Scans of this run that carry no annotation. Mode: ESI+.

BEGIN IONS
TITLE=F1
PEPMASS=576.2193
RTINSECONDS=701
105.035 10
120.969 8
163.072 7
195.102 7
233.081 9
261.110 58
262.110 14
267.155 7
311.187 7
314.877 7
337.104 100
338.111 17
365.137 82
366.108 9
366.136 26
376.831 12
388.900 8
401.807 8
435.738 9
498.827 11
532.594 9
553.293 9
END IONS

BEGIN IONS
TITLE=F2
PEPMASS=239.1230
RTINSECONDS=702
99.080 8
105.033 49
117.093 17
123.077 7
128.969 8
140.084 7
163.073 100
164.080 10
170.914 8
171.920 8
174.017 8
177.037 12
178.943 8
181.943 7
187.905 8
188.922 9
198.911 7
204.054 8
211.851 7
211.941 11
228.872 9
233.926 19
END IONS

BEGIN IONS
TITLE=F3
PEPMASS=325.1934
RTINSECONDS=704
114.987 7
160.975 8
161.136 5
169.909 8
178.117 6
195.179 6
196.979 8
213.048 15
215.033 9
224.884 8
228.862 6
229.044 8
238.967 8
242.993 8
251.120 6
260.029 6
277.858 7
294.876 11
300.038 9
300.891 6
323.217 10
325.197 100
END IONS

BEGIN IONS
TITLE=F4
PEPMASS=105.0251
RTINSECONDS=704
77.037 57
91.954 19
95.048 100
END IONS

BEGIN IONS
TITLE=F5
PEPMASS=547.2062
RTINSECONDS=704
115.951 3
149.061 5
155.104 4
233.077 12
265.013 3
291.865 3
296.846 5
314.813 3
337.106 100
338.078 3
338.110 16
339.105 5
370.810 5
445.996 3
468.917 4
489.892 3
495.240 3
501.427 3
501.758 3
526.988 12
527.990 4
535.537 6
END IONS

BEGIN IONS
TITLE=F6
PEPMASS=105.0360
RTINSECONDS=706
95.050 19
105.033 100
END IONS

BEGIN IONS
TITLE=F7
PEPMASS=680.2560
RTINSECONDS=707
163.080 3
294.826 4
337.104 42
337.925 4
338.109 12
339.118 3
340.411 3
365.062 4
365.136 100
366.078 5
366.140 15
367.150 8
446.242 3
479.096 4
503.837 4
506.845 4
530.958 5
580.953 4
607.897 3
614.106 5
632.464 4
647.337 4
END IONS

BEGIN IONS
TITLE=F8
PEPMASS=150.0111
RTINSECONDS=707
77.040 5
88.046 6
95.048 5
98.973 4
105.033 100
106.039 7
112.955 5
122.011 5
127.969 5
128.012 7
130.971 8
150.012 27
END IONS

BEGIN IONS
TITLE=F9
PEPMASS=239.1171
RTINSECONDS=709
78.105 4
105.036 32
117.091 5
141.123 6
149.058 9
152.903 5
163.078 100
164.076 4
170.882 4
170.968 4
172.952 4
179.964 7
181.092 6
188.925 15
191.014 4
193.929 5
197.930 4
211.942 7
216.046 4
224.950 8
229.951 5
233.906 4
END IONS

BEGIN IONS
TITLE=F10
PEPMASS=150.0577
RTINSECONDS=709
77.039 4
89.060 9
105.034 100
105.061 4
106.038 4
110.011 3
113.967 5
126.971 4
128.960 4
140.950 4
146.012 4
146.032 5
146.994 5
END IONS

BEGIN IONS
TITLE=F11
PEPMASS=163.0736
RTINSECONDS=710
88.949 5
105.033 62
106.036 5
123.045 6
139.985 10
163.075 100
END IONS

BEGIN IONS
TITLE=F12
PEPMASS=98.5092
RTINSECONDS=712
80.973 34
87.003 100
90.947 45
95.009 28
96.011 80
END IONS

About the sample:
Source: Homo sapiens
MS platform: maXis
Study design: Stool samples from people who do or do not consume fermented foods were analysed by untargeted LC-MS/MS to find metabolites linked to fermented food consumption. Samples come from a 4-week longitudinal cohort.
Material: feces
Project: Danone fermentation study
Repository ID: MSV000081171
